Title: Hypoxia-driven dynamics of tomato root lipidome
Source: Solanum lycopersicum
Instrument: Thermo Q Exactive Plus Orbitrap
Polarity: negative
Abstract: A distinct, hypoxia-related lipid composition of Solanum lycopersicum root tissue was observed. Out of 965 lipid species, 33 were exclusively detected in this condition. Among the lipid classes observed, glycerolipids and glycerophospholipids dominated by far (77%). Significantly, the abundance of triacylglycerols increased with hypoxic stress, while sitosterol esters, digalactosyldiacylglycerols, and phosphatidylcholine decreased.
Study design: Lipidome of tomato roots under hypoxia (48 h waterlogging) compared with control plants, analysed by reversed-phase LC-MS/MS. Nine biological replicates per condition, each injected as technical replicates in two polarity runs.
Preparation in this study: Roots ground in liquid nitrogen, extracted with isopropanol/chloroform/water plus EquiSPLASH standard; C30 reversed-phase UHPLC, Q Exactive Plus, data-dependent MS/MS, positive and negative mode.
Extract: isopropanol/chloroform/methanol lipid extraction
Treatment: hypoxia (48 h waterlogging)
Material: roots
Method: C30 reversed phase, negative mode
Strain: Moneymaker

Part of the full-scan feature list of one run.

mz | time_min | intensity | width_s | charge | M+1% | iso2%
241.8563 | 25.94 | 1.1e5 | 11 | - | - | -
243.9529 | 25.94 | 8.9e4 | 32 | - | - | -
160.8916 | 25.94 | 8.0e4 | 11 | - | - | -
319.8728 | 25.94 | 7.9e4 | 15 | - | - | -
243.8534 | 25.94 | 7.4e4 | 10 | - | - | -
329.9017 | 25.94 | 7.2e4 | 13 | - | - | -
280.8984 | 25.97 | 5.6e5 | 13 | - | - | -
134.8936 | 25.97 | 3.2e5 | 8 | - | - | -
261.9142 | 25.97 | 2.4e5 | 24 | - | - | -
154.9726 | 25.97 | 1.4e5 | 11 | - | - | -
195.0244 | 25.97 | 1.2e5 | 11 | - | - | -
260.9163 | 25.97 | 1.1e5 | 73 | - | - | -
236.0827 | 25.97 | 9.3e4 | 229 | 1 | 14 | -
234.9237 | 25.97 | 6.7e4 | 13 | - | - | -
146.9224 | 25.99 | 1.5e5 | 6 | - | - | -
226.9629 | 25.99 | 7.7e4 | 15 | - | - | -
913.7145 | 26.01 | 3.1e5 | 5 | 1 | 53 | 18
112.9808 | 26.01 | 1.5e5 | 7 | - | - | -
901.7145 | 26.04 | 7.4e4 | 6 | 1 | 70 | 21
112.9450 | 26.05 | 2.2e5 | 7 | - | - | -
274.8959 | 26.06 | 6.7e4 | 26 | - | - | -
332.8550 | 26.06 | 6.7e4 | 28 | - | - | -
158.9898 | 26.08 | 8.8e4 | 14 | - | - | -
335.8561 | 26.08 | 8.6e4 | 30 | - | - | -
336.8556 | 26.09 | 1.8e5 | 26 | 1 | 13 | -
334.8547 | 26.09 | 1.2e5 | 26 | - | - | -
135.8936 | 26.09 | 1.1e5 | 12 | - | - | -
211.8501 | 26.09 | 8.0e4 | 11 | - | - | -
117.9350 | 26.11 | 4.5e5 | 6 | - | - | -
212.8491 | 26.11 | 1.7e5 | 26 | - | - | -
209.8493 | 26.11 | 1.3e5 | 25 | - | - | -
206.8502 | 26.11 | 1.2e5 | 24 | - | - | -
208.8482 | 26.11 | 8.9e4 | 25 | - | - | -
112.9803 | 26.19 | 2.0e5 | 20 | - | - | -
927.7300 | 26.19 | 1.5e5 | 10 | 1 | 74 | -
112.9458 | 26.21 | 2.1e5 | 13 | - | - | -
695.6352 | 26.26 | 7.7e4 | 11 | 1 | 63 | -
214.8510 | 26.26 | 7.5e4 | 27 | - | - | -
214.8459 | 26.27 | 6.4e4 | 25 | - | - | -
146.9222 | 26.29 | 1.2e5 | 18 | - | - | -
915.7299 | 26.31 | 2.6e5 | 5 | 1 | 61 | 19
150.8885 | 26.33 | 7.1e4 | 27 | - | - | -
116.9199 | 26.34 | 4.2e5 | 4 | - | - | -
158.9898 | 26.35 | 1.0e5 | 29 | - | - | -
117.9350 | 26.36 | 4.2e5 | 8 | - | - | -
112.9449 | 26.36 | 2.1e5 | 6 | - | - | -
112.9806 | 26.39 | 2.2e5 | 17 | - | - | -
117.9177 | 26.39 | 1.4e5 | 19 | - | - | -
113.0228 | 26.41 | 2.5e5 | 15 | - | - | -
112.9804 | 26.41 | 2.4e5 | 16 | - | - | -
317.0058 | 26.41 | 1.1e5 | 18 | - | - | -
294.9503 | 26.44 | 5.1e5 | 15 | - | - | -
103.0386 | 26.44 | 1.6e5 | 57 | - | - | -
927.7297 | 26.48 | 2.3e5 | 6 | 1 | 57 | 17
146.9224 | 26.48 | 1.6e5 | 24 | - | - | -
234.9236 | 26.48 | 7.2e4 | 14 | - | - | -
189.8882 | 26.48 | 6.8e4 | 13 | - | - | -
280.8983 | 26.50 | 3.9e5 | 14 | - | - | -
799.6978 | 26.52 | 1.5e5 | 6 | 1 | 65 | 23
224.8798 | 26.54 | 1.8e5 | 17 | - | - | -
293.0492 | 26.54 | 1.4e5 | 9 | 1 | 10 | -
162.8924 | 26.54 | 1.2e5 | 16 | - | - | -
190.8585 | 26.54 | 1.1e5 | 10 | - | - | -
144.0267 | 26.54 | 9.4e4 | 10 | - | - | -
184.8890 | 26.54 | 8.5e4 | 15 | - | - | -
192.8557 | 26.54 | 6.2e4 | 12 | - | - | -
222.8777 | 26.55 | 5.0e5 | 15 | - | - | -
220.8770 | 26.55 | 3.2e5 | 17 | - | - | -
219.8782 | 26.55 | 3.1e5 | 15 | - | - | -
216.8791 | 26.55 | 2.6e5 | 14 | - | - | -
154.9726 | 26.55 | 2.2e5 | 10 | - | - | -
221.8784 | 26.55 | 2.1e5 | 14 | - | - | -
163.8393 | 26.55 | 1.7e5 | 9 | - | - | -
264.9344 | 26.55 | 1.7e5 | 9 | - | - | -
218.8774 | 26.55 | 1.7e5 | 15 | - | - | -
190.8876 | 26.55 | 1.6e5 | 15 | - | - | -
195.0243 | 26.55 | 1.6e5 | 11 | - | - | -
165.8364 | 26.55 | 1.6e5 | 9 | - | - | -
241.8563 | 26.55 | 1.5e5 | 12 | - | - | -
146.9648 | 26.55 | 1.4e5 | 13 | - | - | -
170.8323 | 26.55 | 1.2e5 | 11 | - | - | -
239.0596 | 26.55 | 9.7e4 | 5 | - | - | -
187.8880 | 26.55 | 9.6e4 | 14 | - | - | -
188.8870 | 26.55 | 9.5e4 | 15 | - | - | -
243.8534 | 26.55 | 9.0e4 | 12 | - | - | -
129.9745 | 26.55 | 8.8e4 | 11 | - | - | -
160.8916 | 26.55 | 8.5e4 | 16 | - | - | -
168.8352 | 26.55 | 7.9e4 | 11 | - | - | -
251.8852 | 26.55 | 7.3e4 | 12 | - | - | -
313.0786 | 26.55 | 7.1e4 | 5 | - | - | -
156.8938 | 26.55 | 6.9e4 | 55 | - | - | -
183.8970 | 26.55 | 6.3e4 | 13 | - | - | -
224.9989 | 26.55 | 6.2e4 | 8 | - | - | -
173.8682 | 26.55 | 6.1e4 | 10 | - | - | -
113.0234 | 26.60 | 1.8e5 | 14 | - | - | -
112.9803 | 26.63 | 1.7e5 | 13 | - | - | -
112.9460 | 26.64 | 2.0e5 | 17 | - | - | -
683.6350 | 26.64 | 2.7e5 | 6 | 1 | 50 | 12
113.0230 | 26.65 | 2.2e5 | 16 | - | - | -
915.7300 | 26.67 | 2.9e5 | 5 | 1 | 62 | 27
113.0217 | 26.67 | 9.3e4 | 3 | - | - | -
112.9874 | 26.70 | 1.7e5 | 13 | - | - | -
112.9449 | 26.72 | 2.1e5 | 8 | - | - | -
317.0059 | 26.74 | 9.0e4 | 11 | - | - | -
929.7455 | 26.76 | 1.6e5 | 7 | 1 | 48 | -
158.9898 | 26.76 | 8.4e4 | 11 | - | - | -
280.8983 | 26.79 | 4.9e5 | 7 | 1 | 9 | -
222.8778 | 26.79 | 3.6e5 | 10 | - | - | -
220.8770 | 26.79 | 2.5e5 | 10 | - | - | -
219.8782 | 26.79 | 2.2e5 | 11 | - | - | -
216.8791 | 26.79 | 2.2e5 | 11 | - | - | -
154.9726 | 26.79 | 1.9e5 | 6 | - | - | -
224.8799 | 26.79 | 1.5e5 | 9 | - | - | -
221.8783 | 26.79 | 1.3e5 | 11 | - | - | -
146.9648 | 26.79 | 1.3e5 | 7 | - | - | -
218.8774 | 26.79 | 1.3e5 | 11 | - | - | -
146.9224 | 26.79 | 1.1e5 | 8 | - | - | -
195.0243 | 26.79 | 1.1e5 | 7 | - | - | -
241.8563 | 26.79 | 1.1e5 | 10 | - | - | -
190.8586 | 26.79 | 8.9e4 | 11 | - | - | -
170.8323 | 26.79 | 8.3e4 | 10 | - | - | -
144.0267 | 26.79 | 8.0e4 | 5 | - | - | -
293.0492 | 26.79 | 8.0e4 | 6 | - | - | -
184.8890 | 26.79 | 8.0e4 | 10 | 1 | 21 | 56
264.9344 | 26.79 | 7.8e4 | 5 | - | - | -
163.8393 | 26.79 | 7.7e4 | 6 | - | - | -
187.8880 | 26.79 | 7.6e4 | 11 | - | - | -
165.8363 | 26.79 | 7.1e4 | 6 | - | - | -
384.9354 | 26.79 | 6.5e4 | 9 | - | - | -
243.8534 | 26.82 | 6.1e4 | 11 | - | - | -
112.9450 | 26.86 | 1.9e5 | 3 | - | - | -
941.7454 | 26.87 | 5.6e5 | 5 | 1 | 68 | 24
146.9223 | 26.87 | 8.2e4 | 3 | - | - | -
955.7611 | 26.87 | 7.6e4 | 4 | - | - | -
112.9462 | 26.88 | 1.8e5 | 5 | - | - | -
113.0228 | 26.92 | 2.3e5 | 9 | - | - | -
929.7458 | 26.92 | 1.6e5 | 6 | 1 | 63 | 22
112.9807 | 26.93 | 2.3e5 | 30 | - | - | -
112.9801 | 26.93 | 2.0e5 | 24 | - | - | -
117.9350 | 26.95 | 4.0e5 | 30 | - | - | -
112.9448 | 26.95 | 2.0e5 | 7 | - | - | -
200.8582 | 26.95 | 1.4e5 | 28 | - | - | -
336.8557 | 26.95 | 1.3e5 | 9 | 1 | 13 | 42
334.8548 | 26.95 | 9.3e4 | 8 | - | - | -
333.8559 | 26.95 | 8.3e4 | 8 | - | - | -
723.6668 | 26.95 | 6.8e4 | 5 | 1 | 43 | -
158.9899 | 26.98 | 1.0e5 | 29 | - | - | -
180.9722 | 27.06 | 4.9e5 | 7 | - | - | -
222.8778 | 27.06 | 3.8e5 | 7 | - | - | -
154.9726 | 27.06 | 2.9e5 | 7 | - | - | -
929.7456 | 27.06 | 2.7e5 | 5 | 1 | 66 | 24
216.8791 | 27.06 | 2.5e5 | 7 | - | - | -
220.8770 | 27.06 | 2.4e5 | 21 | - | - | -
219.8782 | 27.06 | 2.2e5 | 8 | - | - | -
195.0244 | 27.06 | 2.0e5 | 6 | - | - | -
218.8774 | 27.06 | 1.3e5 | 27 | - | - | -
241.8563 | 27.06 | 1.2e5 | 26 | - | - | -
264.9345 | 27.06 | 1.2e5 | 5 | - | - | -
146.9225 | 27.06 | 1.2e5 | 16 | - | - | -
170.8324 | 27.06 | 1.1e5 | 7 | - | - | -
190.8876 | 27.06 | 1.0e5 | 26 | - | - | -
243.8534 | 27.06 | 8.5e4 | 22 | - | - | -
184.8890 | 27.06 | 8.4e4 | 12 | - | - | -
168.8353 | 27.06 | 8.2e4 | 9 | - | - | -
163.8393 | 27.06 | 7.8e4 | 7 | - | - | -
129.9745 | 27.06 | 7.6e4 | 8 | - | - | -
188.8871 | 27.06 | 7.4e4 | 8 | - | - | -
144.0267 | 27.06 | 7.3e4 | 10 | - | - | -
165.8363 | 27.06 | 7.0e4 | 8 | - | - | -
293.0492 | 27.06 | 6.7e4 | 7 | - | - | -
196.8782 | 27.06 | 6.3e4 | 6 | - | - | -
239.0595 | 27.09 | 7.7e4 | 5 | - | - | -
113.0232 | 27.16 | 2.6e5 | 10 | - | - | -
317.0058 | 27.18 | 8.7e4 | 6 | - | - | -
112.9808 | 27.20 | 2.1e5 | 7 | - | - | -
112.9803 | 27.20 | 1.6e5 | 20 | - | - | -
113.0216 | 27.20 | 9.1e4 | 6 | - | - | -
330.8570 | 27.20 | 8.9e4 | 7 | - | - | -
712.6701 | 27.20 | 8.2e4 | 5 | - | - | -
112.9456 | 27.23 | 2.2e5 | 6 | - | - | -
943.7610 | 27.27 | 1.7e5 | 5 | - | - | -
146.9225 | 27.27 | 1.2e5 | 10 | - | - | -
234.9236 | 27.27 | 1.0e5 | 22 | - | - | -
280.8983 | 27.29 | 4.0e5 | 21 | - | - | -
146.9648 | 27.29 | 1.6e5 | 9 | - | - | -
384.9354 | 27.29 | 1.2e5 | 7 | - | - | -
113.0217 | 27.29 | 7.5e4 | 7 | - | - | -
711.6662 | 27.32 | 3.0e5 | 6 | 1 | 57 | 13
348.8858 | 27.32 | 6.8e4 | 6 | - | - | -
116.9198 | 27.35 | 3.1e5 | 5 | - | - | -
103.0386 | 27.36 | 1.6e5 | 50 | - | - | -
158.9898 | 27.36 | 8.8e4 | 6 | - | - | -
113.0235 | 27.38 | 2.3e5 | 3 | - | - | -
112.9802 | 27.38 | 1.8e5 | 8 | - | - | -
146.9225 | 27.39 | 8.2e4 | 7 | - | - | -
943.7608 | 27.41 | 4.2e5 | 5 | 1 | 58 | 22
112.9803 | 27.41 | 1.8e5 | 8 | - | - | -
957.7764 | 27.47 | 4.1e5 | 5 | 1 | 63 | 20
158.9898 | 27.48 | 9.2e4 | 21 | - | - | -
117.9350 | 27.51 | 3.0e5 | 17 | - | - | -
182.9878 | 27.51 | 1.1e5 | 224 | - | - | -
112.9459 | 27.53 | 1.8e5 | 7 | - | - | -
112.9801 | 27.53 | 1.8e5 | 11 | - | - | -
113.0217 | 27.53 | 7.7e4 | 4 | - | - | -
147.9200 | 27.55 | 6.6e4 | 55 | - | - | -
146.9224 | 27.57 | 9.3e4 | 8 | - | - | -
957.7765 | 27.60 | 1.9e5 | 5 | 1 | 71 | 20
112.9801 | 27.62 | 2.0e5 | 25 | - | - | -
146.9223 | 27.62 | 7.2e4 | 45 | - | - | -
117.9350 | 27.64 | 3.6e5 | 15 | - | - | -
113.0228 | 27.64 | 2.4e5 | 11 | - | - | -
348.8856 | 27.69 | 9.2e4 | 9 | - | - | -
280.8983 | 27.71 | 5.0e5 | 10 | - | - | -
384.9354 | 27.71 | 2.1e5 | 11 | 1 | 9 | -
983.7922 | 27.71 | 1.5e5 | 9 | 1 | 65 | 28
144.0266 | 27.71 | 7.9e4 | 9 | - | - | -
165.8363 | 27.71 | 6.7e4 | 11 | - | - | -
112.9457 | 27.73 | 2.0e5 | 9 | - | - | -
146.9648 | 27.73 | 1.6e5 | 9 | - | - | -
264.9345 | 27.73 | 6.5e4 | 9 | - | - | -
113.0239 | 27.82 | 1.7e5 | 5 | - | - | -
739.6977 | 27.88 | 3.0e5 | 6 | 1 | 56 | 12
983.7923 | 27.88 | 1.8e5 | 5 | 1 | 63 | -
113.0228 | 27.89 | 2.4e5 | 15 | - | - | -
176.9124 | 27.91 | 1.0e5 | 16 | - | - | -
116.9195 | 27.98 | 4.6e5 | 109 | 1 | 10 | -
117.9350 | 27.98 | 4.1e5 | 19 | - | - | -
112.9803 | 27.98 | 2.2e5 | 35 | - | - | -
997.8081 | 28.00 | 1.2e5 | 5 | 1 | 70 | -
112.9448 | 28.04 | 2.0e5 | 16 | - | - | -
985.8080 | 28.08 | 1.4e5 | 5 | 1 | 67 | 24
112.9459 | 28.10 | 2.0e5 | 51 | - | - | -
753.7132 | 28.12 | 3.4e5 | 6 | 1 | 58 | 15
112.9804 | 28.14 | 2.0e5 | 43 | - | - | -
113.0231 | 28.16 | 2.5e5 | 24 | - | - | -
187.8880 | 28.22 | 6.7e4 | 94 | - | - | -
117.9350 | 28.24 | 4.4e5 | 13 | - | - | -
210.9159 | 28.24 | 1.8e5 | 142 | - | - | -
281.8982 | 28.24 | 7.9e4 | 10 | - | - | -
188.8871 | 28.24 | 7.1e4 | 33 | - | - | -
302.9538 | 28.27 | 7.4e4 | 90 | - | - | -
103.0386 | 28.32 | 1.8e5 | 37 | - | - | -
767.7289 | 28.37 | 8.3e4 | 8 | - | - | -
214.9087 | 28.42 | 9.8e4 | 119 | - | - | -
146.9206 | 28.42 | 7.7e4 | 72 | - | - | -
213.9101 | 28.44 | 3.4e5 | 131 | - | - | -
103.0386 | 28.44 | 1.5e5 | 18 | - | - | -
296.8931 | 28.44 | 6.8e4 | 74 | - | - | -
117.9350 | 28.47 | 4.0e5 | 7 | - | - | -
317.0058 | 28.51 | 1.8e5 | 142 | 1 | 14 | -
112.9445 | 28.54 | 1.6e5 | 6 | - | - | -
259.9006 | 28.54 | 7.0e4 | 64 | - | - | -
228.9054 | 28.57 | 4.1e5 | 181 | - | - | -
348.8857 | 28.57 | 1.6e5 | 89 | - | - | -
112.9805 | 28.59 | 2.0e5 | 30 | - | - | -
455.8477 | 28.59 | 9.8e4 | 88 | - | - | -
146.9648 | 28.66 | 2.2e5 | 20 | - | - | -
165.8364 | 28.66 | 1.7e5 | 20 | - | - | -
170.8323 | 28.66 | 1.5e5 | 103 | - | - | -
234.9236 | 28.69 | 2.1e5 | 76 | - | - | -
113.0233 | 28.72 | 2.4e5 | 13 | - | - | -
112.9804 | 28.74 | 2.2e5 | 22 | - | - | -
112.9874 | 28.74 | 1.9e5 | 94 | - | - | -
270.8698 | 28.74 | 7.0e4 | 72 | - | - | -
268.8757 | 28.77 | 1.1e5 | 123 | - | - | -
243.9529 | 28.78 | 1.8e5 | 21 | - | - | -
196.8782 | 28.78 | 6.4e4 | 156 | - | - | -
241.8563 | 28.80 | 3.1e5 | 92 | - | - | -
190.8586 | 28.80 | 2.2e5 | 19 | - | - | -
243.8534 | 28.80 | 2.0e5 | 96 | - | - | -
163.8393 | 28.80 | 1.9e5 | 17 | - | - | -
195.0243 | 28.80 | 1.7e5 | 108 | - | - | -
192.8558 | 28.80 | 1.2e5 | 23 | - | - | -
144.0267 | 28.80 | 1.1e5 | 23 | - | - | -
293.0492 | 28.80 | 1.1e5 | 19 | - | - | -
168.8353 | 28.80 | 1.1e5 | 79 | - | - | -
264.9344 | 28.80 | 9.0e4 | 9 | - | - | -
172.8292 | 28.80 | 8.4e4 | 21 | - | - | -
129.9745 | 28.80 | 7.3e4 | 35 | - | - | -
236.9207 | 28.80 | 6.9e4 | 53 | - | - | -
154.9726 | 28.83 | 2.5e5 | 111 | - | - | -
112.9447 | 28.93 | 2.0e5 | 13 | - | - | -
112.9808 | 28.96 | 1.7e5 | 8 | - | - | -
397.8888 | 28.96 | 1.0e5 | 134 | - | - | -
321.8697 | 28.96 | 9.3e4 | 136 | - | - | -
520.9100 | 28.96 | 7.0e4 | 75 | - | - | -
112.9462 | 29.01 | 1.7e5 | 10 | - | - | -
319.8727 | 29.03 | 2.7e5 | 142 | - | - | -
113.0233 | 29.03 | 2.4e5 | 8 | - | - | -
112.9450 | 29.11 | 2.1e5 | 12 | - | - | -
246.8523 | 29.11 | 9.5e4 | 131 | - | - | -
100.9245 | 29.17 | 1.1e5 | 466 | - | - | -
396.8910 | 29.17 | 6.2e4 | 128 | - | - | -
116.9199 | 29.21 | 3.2e5 | 5 | - | - | -
113.0227 | 29.25 | 2.3e5 | 33 | - | - | -
112.9801 | 29.25 | 2.2e5 | 51 | - | - | -
335.8561 | 29.25 | 8.2e4 | 106 | - | - | -
143.0338 | 29.25 | 6.9e4 | 965 | - | - | -
112.9973 | 29.25 | 6.2e4 | 19 | - | - | -
112.9463 | 29.28 | 1.5e5 | 10 | - | - | -
112.9806 | 29.30 | 1.9e5 | 45 | - | - | -
333.8559 | 29.30 | 1.1e5 | 165 | - | - | -
336.8556 | 29.39 | 1.8e5 | 151 | - | - | -
338.8577 | 29.42 | 7.8e4 | 91 | - | - | -
851.8229 | 29.52 | 1.1e5 | 8 | 1 | 57 | -
112.9449 | 29.57 | 1.9e5 | 24 | - | - | -
101.9323 | 29.57 | 9.5e4 | 53 | - | - | -
136.8904 | 29.64 | 2.9e5 | 91 | - | - | -
135.8935 | 29.66 | 9.9e4 | 116 | - | - | -
330.8570 | 29.70 | 1.0e5 | 167 | 1 | 18 | -
284.8671 | 29.79 | 3.0e5 | 602 | - | - | -
136.8904 | 29.79 | 2.6e5 | 52 | - | - | -
334.8548 | 29.79 | 1.3e5 | 147 | - | - | -
150.8884 | 29.79 | 1.0e5 | 55 | - | - | -
332.8549 | 29.79 | 7.3e4 | 94 | - | - | -
433.3687 | 29.81 | 1.5e5 | 172 | - | - | -
135.8935 | 29.89 | 1.1e5 | 55 | - | - | -
113.0232 | 29.93 | 2.2e5 | 4 | - | - | -
112.9802 | 29.95 | 2.0e5 | 40 | - | - | -
112.9802 | 30.04 | 2.0e5 | 33 | - | - | -
179.8594 | 30.13 | 8.1e4 | 105 | - | - | -
182.8606 | 30.13 | 7.7e4 | 144 | - | - | -
112.9451 | 30.20 | 1.8e5 | 12 | - | - | -
150.8884 | 30.22 | 6.2e4 | 15 | - | - | -
196.8539 | 30.26 | 6.2e4 | 98 | - | - | -
113.0234 | 30.30 | 2.2e5 | 11 | - | - | -
211.8456 | 30.30 | 1.1e5 | 92 | - | - | -
176.8582 | 30.33 | 8.9e4 | 147 | - | - | -
179.8396 | 30.37 | 1.5e5 | 92 | - | - | -
213.8466 | 30.40 | 1.2e5 | 158 | - | - | -
113.0220 | 30.40 | 1.2e5 | 6 | - | - | -
112.9459 | 30.41 | 1.9e5 | 19 | - | - | -
177.8591 | 30.41 | 1.4e5 | 122 | - | - | -
182.8559 | 30.41 | 6.3e4 | 121 | - | - | -
206.8502 | 30.43 | 5.4e5 | 161 | - | - | -
208.8482 | 30.43 | 4.6e5 | 134 | - | - | -
214.8510 | 30.43 | 3.7e5 | 155 | - | - | -
214.8459 | 30.43 | 3.0e5 | 145 | - | - | -
227.9815 | 30.43 | 2.4e5 | 633 | - | - | -
112.9803 | 30.43 | 2.0e5 | 14 | - | - | -
180.8587 | 30.43 | 1.9e5 | 144 | - | - | -
174.8601 | 30.43 | 1.4e5 | 113 | - | - | -
178.8582 | 30.43 | 1.3e5 | 147 | - | - | -
216.8480 | 30.43 | 1.2e5 | 163 | - | - | -
170.9433 | 30.43 | 1.1e5 | 541 | - | - | -
162.0186 | 30.43 | 9.6e4 | 1024 | - | - | -
165.0183 | 30.43 | 9.0e4 | 288 | - | - | -
211.8502 | 30.46 | 3.0e5 | 122 | - | - | -
100.9322 | 30.48 | 5.2e5 | 21 | - | - | -
299.9191 | 30.53 | 1.9e5 | 187 | - | - | -
119.9456 | 30.53 | 6.3e4 | 94 | - | - | -
113.0227 | 30.57 | 2.4e5 | 15 | - | - | -
112.9445 | 30.57 | 1.7e5 | 10 | - | - | -
117.9350 | 30.61 | 2.7e5 | 43 | - | - | -
243.7551 | 30.61 | 6.1e4 | 73 | - | - | -
112.9803 | 30.63 | 1.9e5 | 27 | - | - | -
181.8367 | 30.63 | 1.3e5 | 84 | - | - | -
160.8409 | 30.63 | 6.2e4 | 68 | - | - | -
241.7577 | 30.64 | 9.8e4 | 81 | - | - | -
121.0282 | 30.66 | 1.7e5 | 879 | - | - | -
193.8149 | 30.66 | 9.5e4 | 86 | - | - | -
201.8014 | 30.74 | 2.1e5 | 78 | - | - | -
100.9322 | 30.78 | 5.2e5 | 14 | - | - | -
113.0230 | 30.84 | 2.4e5 | 16 | - | - | -
112.9444 | 30.86 | 1.5e5 | 6 | - | - | -
112.9803 | 30.88 | 2.1e5 | 40 | - | - | -
112.9809 | 30.88 | 2.0e5 | 16 | - | - | -
321.8141 | 30.88 | 1.4e5 | 128 | - | - | -
112.9453 | 30.90 | 2.1e5 | 7 | - | - | -
194.0815 | 30.92 | 1.8e5 | 804 | - | - | -
175.9804 | 30.92 | 7.1e4 | 241 | - | - | -
113.0238 | 30.97 | 1.8e5 | 7 | - | - | -
112.9463 | 30.98 | 1.7e5 | 4 | - | - | -
277.8212 | 31.00 | 7.5e4 | 110 | - | - | -
275.8242 | 31.04 | 2.3e5 | 125 | - | - | -
117.9350 | 31.06 | 2.6e5 | 5 | - | - | -
122.0233 | 31.09 | 7.8e4 | 548 | - | - | -
100.9322 | 31.11 | 5.7e5 | 25 | - | - | -
113.0228 | 31.11 | 2.7e5 | 6 | - | - | -
367.9065 | 31.11 | 6.3e4 | 127 | - | - | -
285.0316 | 31.13 | 8.3e4 | 617 | - | - | -
273.8273 | 31.16 | 2.4e5 | 140 | - | - | -
319.8171 | 31.16 | 1.4e5 | 134 | - | - | -
232.9863 | 31.21 | 1.5e5 | 237 | - | - | -
138.0184 | 31.25 | 1.8e5 | 496 | - | - | -
113.0240 | 31.31 | 1.3e5 | 6 | - | - | -
112.9459 | 31.33 | 2.0e5 | 10 | - | - | -
292.8679 | 31.37 | 2.2e5 | 411 | - | - | -
112.9808 | 31.37 | 1.8e5 | 10 | - | - | -
113.0222 | 31.45 | 1.5e5 | 5 | - | - | -
288.8650 | 31.60 | 3.4e5 | 607 | - | - | -
114.9884 | 31.60 | 1.5e5 | 277 | - | - | -
290.8657 | 31.63 | 5.2e5 | 568 | - | - | -
287.8661 | 31.63 | 3.4e5 | 538 | - | - | -
112.9809 | 31.65 | 2.5e5 | 15 | - | - | -
112.9802 | 31.65 | 2.2e5 | 32 | - | - | -
289.8663 | 31.65 | 2.1e5 | 459 | - | - | -
286.8654 | 31.65 | 2.0e5 | 509 | - | - | -
258.8757 | 31.65 | 7.4e4 | 344 | - | - | -
112.9469 | 31.78 | 7.9e4 | 11 | - | - | -
